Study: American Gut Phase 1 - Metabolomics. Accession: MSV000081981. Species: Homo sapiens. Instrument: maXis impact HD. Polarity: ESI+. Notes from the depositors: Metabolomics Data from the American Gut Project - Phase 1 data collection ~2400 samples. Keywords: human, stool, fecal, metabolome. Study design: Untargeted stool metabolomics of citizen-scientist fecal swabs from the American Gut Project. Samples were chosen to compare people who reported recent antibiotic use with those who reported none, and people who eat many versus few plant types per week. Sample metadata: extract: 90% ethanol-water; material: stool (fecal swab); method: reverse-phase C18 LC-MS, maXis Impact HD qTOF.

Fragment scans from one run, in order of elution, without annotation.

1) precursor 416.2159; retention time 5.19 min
MZ = 409.167 391.147 341.196 281.139 239.164 221.153 161.135 147.065 136.082 135.079 129.054 121.088 120.089 119.085
I = 2 3 3 2 2 2 3 5 3 14 3 3 10 100

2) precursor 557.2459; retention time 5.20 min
MZ = 557.251 555.247 554.264 494.253 438.208 435.197 427.182 374.199 308.144 306.124 191.148 177.111 164.112 131.085
I = 65 100 73 20 40 14 14 15 39 17 20 14 13 15

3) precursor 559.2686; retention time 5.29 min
MZ = 559.262 466.205 441.226 440.224 422.210 380.161 362.155 320.154 317.214 292.148 276.119 259.172 251.103 250.102
I = 86 24 27 100 13 17 20 11 11 22 16 25 9 35

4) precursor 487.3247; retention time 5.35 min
MZ = 487.320 485.310 445.285 444.148 437.191 426.132 421.129 401.167 367.213 353.228 293.209 175.151 123.116 121.106
I = 100 14 16 15 21 16 19 13 15 14 15 17 13 15

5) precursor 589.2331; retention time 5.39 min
MZ = 589.235 586.388 586.271 481.186 459.176 347.219 296.153 254.133 249.104 213.073 171.138 145.101 133.086 123.027
I = 100 6 7 6 8 5 5 5 5 7 5 5 7 9

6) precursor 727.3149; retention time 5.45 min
MZ = 727.319 725.340 667.286 666.316 665.315 607.265 605.299 487.235 285.185 226.163 225.163 159.118 155.081 129.071
I = 100 62 12 9 23 11 16 11 10 7 11 8 10 10

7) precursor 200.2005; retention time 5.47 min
MZ = 200.203 167.110 163.145 159.966 159.190 159.102 129.064 125.098 85.101
I = 100 10 9 5 6 7 6 9 7

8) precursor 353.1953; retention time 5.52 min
MZ = 353.196 351.181 335.004 331.193 313.184 293.172 293.129 291.165 231.154 200.046 165.044 141.079 117.074 115.060
I = 100 14 8 45 34 32 9 10 8 8 9 9 9 8

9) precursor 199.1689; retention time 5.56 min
MZ = 199.171 178.998 95.083
I = 100 6 6

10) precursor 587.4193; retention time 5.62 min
MZ = 587.419 584.274 571.393 570.393 569.391 331.250 243.195 201.177 200.173 199.169 177.112 133.085 89.059
I = 18 2 2 6 21 1 1 1 13 100 2 6 4

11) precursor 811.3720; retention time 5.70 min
MZ = 811.372 809.464 808.981 807.507 752.356 751.356 691.333 633.332 631.319 351.704 311.197 237.165 177.116 89.057
I = 100 9 10 7 7 15 10 7 7 9 11 8 13 8

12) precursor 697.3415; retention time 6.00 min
MZ = 697.346 695.367 638.323 637.317 636.345 635.354 577.299 576.317 575.317 517.278 515.300 457.253 395.257 383.196
I = 100 79 15 24 7 23 13 7 8 7 15 11 10 7

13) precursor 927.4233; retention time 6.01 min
MZ = 927.425 925.437 923.565 923.467 867.400 865.409 805.404 687.333 685.350 627.350 625.323 365.244 251.171 196.118
I = 92 100 7 9 14 11 9 8 13 8 7 8 7 7

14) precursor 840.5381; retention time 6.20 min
MZ = 840.538 839.004 838.504 838.006 837.575 837.504 836.590 639.355 228.205 227.199 177.113 133.086
I = 100 2 7 12 2 12 5 2 2 5 1 3

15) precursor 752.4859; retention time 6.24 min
MZ = 752.486 750.455 749.952 749.450 748.533 551.304 228.204 227.201 133.086 89.059
I = 100 1 4 4 1 3 2 3 2 1

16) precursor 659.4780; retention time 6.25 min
MZ = 659.479 642.452 641.447 463.251 229.208 228.204 227.201 177.111 133.086 89.060
I = 14 4 9 2 2 14 100 2 6 6

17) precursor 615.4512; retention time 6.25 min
MZ = 615.451 598.427 597.422 419.228 229.206 228.204 227.201 221.140 177.112 133.085 89.059
I = 14 5 13 1 2 16 100 1 3 5 5

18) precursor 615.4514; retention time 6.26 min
MZ = 615.452 599.425 598.425 597.422 419.226 359.280 229.206 228.204 227.201 221.138 177.112 133.085 89.059
I = 20 1 7 19 1 1 1 16 100 2 3 6 5

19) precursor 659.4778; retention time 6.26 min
MZ = 659.478 642.451 641.448 597.423 463.254 359.281 229.207 228.204 227.201 177.112 133.086 89.059
I = 18 4 11 1 2 1 2 16 100 3 7 6

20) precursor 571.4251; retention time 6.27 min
MZ = 571.425 555.399 554.398 553.395 229.206 228.205 227.201 177.112 133.086 89.059
I = 10 1 5 17 1 14 100 2 4 4

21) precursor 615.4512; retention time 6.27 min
MZ = 615.450 599.425 598.425 597.421 553.397 419.225 359.279 229.207 228.204 227.201 221.140 177.113 133.085 89.059
I = 21 1 6 20 1 1 1 2 15 100 1 4 6 5

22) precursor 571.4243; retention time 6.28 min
MZ = 571.424 555.401 554.399 553.395 359.280 229.206 228.204 227.201 177.112 133.086 89.059
I = 11 1 6 17 1 2 15 100 3 5 4

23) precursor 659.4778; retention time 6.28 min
MZ = 659.477 642.451 641.447 597.420 463.251 229.208 228.204 227.201 177.112 133.085 89.059
I = 18 4 12 2 2 2 17 100 3 6 5

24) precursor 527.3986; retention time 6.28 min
MZ = 527.398 510.372 509.368 229.207 228.204 227.201 177.112 133.086 89.059
I = 5 5 15 1 14 100 2 4 3

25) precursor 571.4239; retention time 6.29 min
MZ = 571.424 555.403 554.398 553.394 229.208 228.204 227.201 177.112 133.085 89.059
I = 10 1 6 16 2 16 100 2 4 4

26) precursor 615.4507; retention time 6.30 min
MZ = 615.451 599.422 598.423 597.421 553.398 419.227 359.279 229.206 228.204 227.201 177.112 133.085 89.059
I = 15 1 5 14 1 1 1 2 16 100 2 6 5

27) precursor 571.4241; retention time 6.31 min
MZ = 571.424 555.400 554.397 553.395 229.207 228.204 227.201 177.112 133.085 89.059
I = 10 1 6 18 2 16 100 3 3 4

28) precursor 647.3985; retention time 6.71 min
MZ = 647.399 645.418 644.447 644.405 643.895 585.366 525.340 405.303 345.287 307.266 285.253 227.204 133.079 105.069
I = 100 7 4 4 3 3 4 3 3 5 5 5 3 3

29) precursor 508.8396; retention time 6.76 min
MZ = 508.843 507.298 500.322 395.234 256.235 255.232 228.200 227.200 211.202 199.132 177.110 166.094 133.084 89.059
I = 6 12 4 5 22 100 6 27 4 4 5 3 7 4

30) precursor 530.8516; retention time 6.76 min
MZ = 530.853 529.297 522.844 276.154 257.245 256.233 255.233 221.140 196.089 175.097 133.085 115.075 89.059 87.044
I = 8 26 6 3 4 21 100 4 3 5 10 3 16 4

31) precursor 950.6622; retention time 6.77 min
MZ = 950.666 947.526 656.390 299.259 283.181 257.238 256.235 255.232 253.215 177.114 133.085 119.088 89.059 87.042
I = 61 3 2 4 2 4 22 100 2 3 9 3 7 2

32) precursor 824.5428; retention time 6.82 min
MZ = 824.543 821.588 820.591 595.331 257.235 256.234 255.231
I = 100 2 2 3 1 3 3

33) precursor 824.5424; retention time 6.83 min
MZ = 824.543 821.589 820.587 595.327 257.240 256.238 255.232
I = 100 1 3 2 1 3 3

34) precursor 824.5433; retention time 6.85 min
MZ = 824.543 820.594 595.331 257.239 256.235 255.233
I = 100 3 3 2 3 3

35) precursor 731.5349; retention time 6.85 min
MZ = 731.534 714.508 713.505 507.282 299.259 257.238 256.236 255.232 177.111 133.086 89.059
I = 21 2 7 1 1 2 18 100 2 5 5

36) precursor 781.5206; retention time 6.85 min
MZ = 781.520 779.514
I = 11 100

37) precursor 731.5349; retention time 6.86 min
MZ = 731.535 715.510 714.508 713.505 507.277 299.256 257.236 256.235 255.232 177.111 133.086 89.059
I = 35 1 5 13 1 1 1 17 100 2 6 5

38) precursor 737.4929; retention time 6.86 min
MZ = 737.493 735.487 507.279
I = 10 100 1

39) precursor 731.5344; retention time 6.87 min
MZ = 731.533 714.509 713.504 507.280 299.258 257.238 256.236 255.232 177.111 133.085 89.059
I = 21 3 8 1 1 1 17 100 2 8 5

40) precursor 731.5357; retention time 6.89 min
MZ = 731.535 714.508 713.506 507.279 257.239 256.235 255.232 177.113 133.086 89.059
I = 18 2 7 2 2 19 100 3 6 5

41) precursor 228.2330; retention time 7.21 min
MZ = 228.235 225.969 224.861 193.125 135.119 85.086
I = 100 6 9 13 9 5

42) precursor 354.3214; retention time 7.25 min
MZ = 354.320 352.248 331.302 318.034 313.294 295.288 165.168 165.100 159.123 153.160 133.084 117.074 109.099 77.004
I = 100 15 96 10 30 15 10 13 15 11 11 20 13 17

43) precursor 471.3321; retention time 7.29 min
MZ = 471.326 469.319 468.382 468.345 459.914 307.279 297.238 291.269 232.127 196.937 194.937 175.099 141.879
I = 100 15 5 4 7 3 3 5 6 5 3 4 11

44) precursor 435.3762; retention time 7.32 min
MZ = 433.293 402.964 377.270 296.274 269.249 235.248 133.083 124.123 116.997 107.083 98.984 89.063 86.105 83.083
I = 31 15 55 18 14 15 18 14 15 15 100 18 17 13

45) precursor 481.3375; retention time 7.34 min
MZ = 479.335 327.296 285.273 284.265 283.264 283.175 221.133 177.113 175.096 155.097 134.091 133.087 102.065 89.060
I = 19 3 3 20 100 3 5 12 3 5 6 23 5 30

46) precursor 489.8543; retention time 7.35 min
MZ = 488.298 487.818 377.208 285.268 284.267 283.265 243.161 239.235 177.108 142.126 133.083 103.041 89.060 79.058
I = 23 4 5 8 22 100 5 4 7 5 12 6 20 4

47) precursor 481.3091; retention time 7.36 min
MZ = 481.307 479.336 284.266 283.263 239.236 221.138 199.125 178.115 177.111 155.101 133.085 95.085 89.059 87.044
I = 100 7 12 70 3 4 2 2 7 2 11 2 11 3

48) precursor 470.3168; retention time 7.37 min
MZ = 470.321 408.742 351.195 287.181 285.264 284.269 283.265 258.174 239.239 184.097 177.113 133.085 99.118 89.060
I = 6 3 3 3 4 17 100 3 6 3 8 8 6 9

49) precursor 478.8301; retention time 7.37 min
MZ = 470.320 284.266 283.264 283.191 254.148 239.237 199.167 178.112 177.112 133.085 123.117 95.084 89.059 87.045
I = 4 12 100 3 3 3 3 3 11 14 2 3 9 2

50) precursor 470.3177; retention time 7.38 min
MZ = 470.313 468.375 377.214 284.270 283.263 240.235 240.050 239.231 177.110 137.130 133.086 95.086 89.058 83.084
I = 5 3 3 32 100 3 4 6 3 3 12 4 14 4

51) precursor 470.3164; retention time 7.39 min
MZ = 470.317 468.234 467.289 379.384 351.195 284.267 283.262 239.235 177.117 133.085 123.119 111.072 85.101 83.086
I = 6 3 5 3 3 23 100 16 4 7 4 3 5 5

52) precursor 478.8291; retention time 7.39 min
MZ = 309.189 284.267 283.264 283.218 240.240 239.240 232.129 177.111 133.085 109.099 95.083 89.060 87.041 85.101
I = 3 17 100 5 3 3 5 5 4 2 4 13 3 3

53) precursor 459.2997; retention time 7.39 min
MZ = 459.294 457.347 457.286 285.267 284.269 283.261 239.242 221.136 178.118 177.110 175.094 133.086 109.098 89.059
I = 100 8 4 3 17 71 4 6 3 8 3 22 4 17

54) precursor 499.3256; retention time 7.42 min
MZ = 499.325 497.338 497.296 440.257 373.258 283.262 261.260 220.975 219.839 177.113 133.085 109.104 90.978 89.060
I = 100 12 4 4 4 22 4 4 4 4 5 4 5 5

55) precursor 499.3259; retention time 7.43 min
MZ = 499.322 497.341 496.318 492.328 381.304 319.306 284.262 283.262 283.180 261.253 199.169 188.102 177.170 89.053
I = 100 9 5 4 8 3 8 14 4 3 4 4 3 3

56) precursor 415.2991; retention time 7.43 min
MZ = 413.257 412.760 397.301 356.293 305.254 284.264 283.261 241.122 239.236 167.985 133.085 111.114 89.058 81.071
I = 12 11 10 9 11 17 100 10 14 23 46 9 38 18

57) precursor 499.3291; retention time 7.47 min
MZ = 499.323 497.350 319.135 310.288 309.243 301.280 283.261 214.124 199.125 133.089 121.098 95.088 89.062 87.048
I = 100 21 9 9 8 8 14 7 7 15 6 8 13 10

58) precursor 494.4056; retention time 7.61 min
MZ = 494.412 478.381 477.382 285.270 284.267 283.264 133.084
I = 5 4 15 2 25 100 3

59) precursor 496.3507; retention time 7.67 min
MZ = 494.402 477.380 435.320 337.215 284.266 283.262 265.164 222.139 199.123 177.111 169.202 133.086 117.091 89.060
I = 4 13 5 4 17 100 4 7 7 9 5 16 8 20

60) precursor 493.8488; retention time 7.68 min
MZ = 485.340 477.379 373.212 359.209 342.276 284.273 283.262 232.128 210.110 177.112 133.087 132.091 98.983 89.057
I = 23 19 33 10 9 14 100 10 14 16 27 9 13 20

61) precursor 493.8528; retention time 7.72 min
MZ = 484.334 445.305 373.212 334.208 298.174 283.262 254.144 210.122 157.121 155.101 146.096 117.091 99.116 89.063
I = 56 58 56 61 50 82 50 81 100 50 51 96 50 69

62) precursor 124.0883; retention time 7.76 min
MZ = 124.088 83.059
I = 100 13

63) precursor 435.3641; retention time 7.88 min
MZ = 433.303 377.280 344.179 334.972 283.267 279.229 247.008 217.190 213.007 197.003 194.995 116.993 103.070 98.984
I = 9 9 6 5 7 6 5 7 9 5 6 17 7 100

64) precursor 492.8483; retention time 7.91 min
MZ = 485.317 313.303 312.297 311.293 297.278 227.202 221.135 219.121 178.113 177.116 171.137 133.087 89.059 85.100
I = 3 3 17 100 6 3 5 3 4 6 7 14 9 3

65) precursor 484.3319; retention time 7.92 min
MZ = 481.355 481.263 471.303 377.221 333.186 313.305 312.295 311.295 267.262 188.097 144.082 133.089 95.087 89.057
I = 8 8 6 7 7 8 25 100 8 6 12 9 7 7

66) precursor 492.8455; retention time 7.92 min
MZ = 484.832 313.308 312.297 311.294 297.276 267.271 221.143 199.125 177.111 133.086 131.071 124.082 89.058 87.044
I = 3 4 18 100 5 4 4 4 5 18 4 3 15 4

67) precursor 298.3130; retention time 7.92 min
MZ = 298.311 295.941 283.172 279.234 258.260 257.255 256.960 256.262 230.200 173.017 172.170 153.129 81.069
I = 89 2 3 3 5 5 3 100 3 3 3 3 4

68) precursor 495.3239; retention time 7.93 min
MZ = 495.322 313.300 312.299 311.294 267.264 221.138 177.113 134.088 133.085 131.068 124.082 98.984 89.059 83.085
I = 100 1 16 60 3 3 7 2 18 1 2 2 18 2

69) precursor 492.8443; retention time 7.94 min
MZ = 488.951 484.336 445.020 362.173 353.209 312.298 311.295 283.178 267.270 177.111 175.098 133.085 124.081 89.059
I = 2 3 2 2 2 23 100 2 4 6 3 19 2 17

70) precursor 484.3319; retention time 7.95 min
MZ = 481.351 481.264 313.299 312.300 311.294 267.266 221.139 177.111 144.078 133.087 123.121 95.091 89.057 85.103
I = 4 4 4 25 100 10 5 3 4 8 4 3 4 3

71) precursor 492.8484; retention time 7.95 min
MZ = 484.844 312.298 311.293 267.273 227.203 221.136 206.999 199.128 195.092 177.110 166.086 133.085 95.086 89.059
I = 4 31 100 3 3 4 3 3 3 7 3 5 5 18

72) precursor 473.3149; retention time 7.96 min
MZ = 473.310 471.336 312.299 311.295 309.188 267.267 221.136 178.118 177.112 175.136 173.157 146.093 133.085 89.059
I = 82 4 33 100 3 8 6 3 13 3 3 2 32 23

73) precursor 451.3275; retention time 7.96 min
MZ = 313.295 312.298 311.294 267.263 183.185 177.112 171.141 133.085 98.987 95.082 89.059 87.043 83.084 80.055
I = 5 18 100 11 7 9 8 26 5 5 36 5 8 6

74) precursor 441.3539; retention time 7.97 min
MZ = 441.358 353.084 319.293 315.975 312.296 311.295 267.262 254.147 240.879 219.058 169.105 143.107 135.118 82.069
I = 100 4 5 4 8 6 8 5 8 5 5 4 5 5

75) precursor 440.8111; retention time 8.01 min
MZ = 439.198 438.336 423.210 385.817 378.283 377.140 323.093 312.301 311.294 141.164 133.088 97.099 83.084
I = 51 86 76 65 62 97 89 68 70 84 81 68 100

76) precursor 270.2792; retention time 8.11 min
MZ = 270.281 252.264 242.250 84.082
I = 100 3 4 6

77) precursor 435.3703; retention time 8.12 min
MZ = 435.368 433.300 432.358 419.362 311.291 282.112 267.168 239.150 228.989 213.013 164.990 116.993 98.984
I = 6 14 4 3 4 3 4 3 2 6 3 14 100

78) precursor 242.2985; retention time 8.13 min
MZ = 215.081 162.053 113.133 85.102
I = 14 21 35 100

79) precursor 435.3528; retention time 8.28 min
MZ = 433.307 409.321 317.086 311.298 229.011 199.162 198.990 189.173 181.980 164.987 146.031 116.995 98.984 85.030
I = 5 4 5 11 5 4 4 4 4 6 4 14 100 4

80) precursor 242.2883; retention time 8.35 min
MZ = 215.145 123.118 85.101
I = 27 29 100

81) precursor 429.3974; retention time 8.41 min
MZ = 427.301 393.373 345.154 339.167 311.330 302.712 267.265 213.011 179.001 128.115 127.110 110.104 109.100 99.113
I = 32 50 11 7 7 7 7 8 7 8 25 21 100 7

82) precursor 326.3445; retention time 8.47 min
MZ = 326.341 324.323 324.269 324.218 285.306 285.267 284.294 282.316 282.285 268.288 235.162 145.065 123.122 84.078
I = 100 7 5 8 13 7 73 7 8 6 6 6 9 6

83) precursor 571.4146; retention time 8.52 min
MZ = 571.411 569.405 569.332 568.566 371.239 289.243 243.177 231.193 214.156 185.135 173.153 117.089 115.111 81.029
I = 20 100 11 7 13 7 13 14 21 19 36 14 37 17

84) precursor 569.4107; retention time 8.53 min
MZ = 311.294 311.210 289.235 283.270 239.159 233.175 214.159 185.136 173.154 117.092 115.111 99.080 86.062 81.030
I = 14 19 23 15 15 27 53 20 100 36 85 17 17 48

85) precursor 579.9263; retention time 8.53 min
MZ = 577.397 559.473 350.699 311.304 309.197 272.096 233.183 212.133 173.158 166.121 121.099 115.108 89.058 81.031
I = 100 58 51 93 54 52 82 56 89 59 70 62 86 82

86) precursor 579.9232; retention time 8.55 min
MZ = 577.414 571.430 330.235 311.319 272.199 243.184 214.155 209.131 175.133 174.157 173.094 141.133 115.114 83.088
I = 46 52 43 36 73 41 48 40 46 63 40 36 100 36

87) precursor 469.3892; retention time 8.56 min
MZ = 469.391 467.542 467.337 466.500 450.221 423.327 348.333 311.319 283.297 231.213 151.150 137.085 102.056 99.081
I = 100 4 18 4 5 4 4 4 4 4 4 4 4 4

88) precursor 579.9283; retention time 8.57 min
MZ = 578.423 577.475 576.485 543.400 387.245 311.296 297.297 243.176 240.882 208.102 173.153 163.147 115.111 115.083
I = 56 36 28 43 32 43 59 27 33 28 100 28 62 36

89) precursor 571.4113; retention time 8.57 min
MZ = 571.405 569.401 427.307 272.199 243.176 233.176 231.196 214.158 185.133 175.131 173.153 117.090 115.111 81.030
I = 16 100 10 9 8 16 28 19 19 12 77 36 62 14

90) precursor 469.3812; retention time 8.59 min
MZ = 469.388 467.841 467.464 467.337 466.497 466.279 448.410 431.393 423.433 408.372 299.261 287.168 205.107 176.127
I = 100 9 6 21 15 6 6 6 6 7 5 7 6 6

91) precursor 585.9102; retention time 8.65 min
MZ = 583.505 583.398 582.572 558.018 329.282 282.282 244.150 228.795 228.202 227.200 175.134 172.137 117.090 101.059
I = 10 34 9 13 10 9 12 9 14 100 13 10 23 9
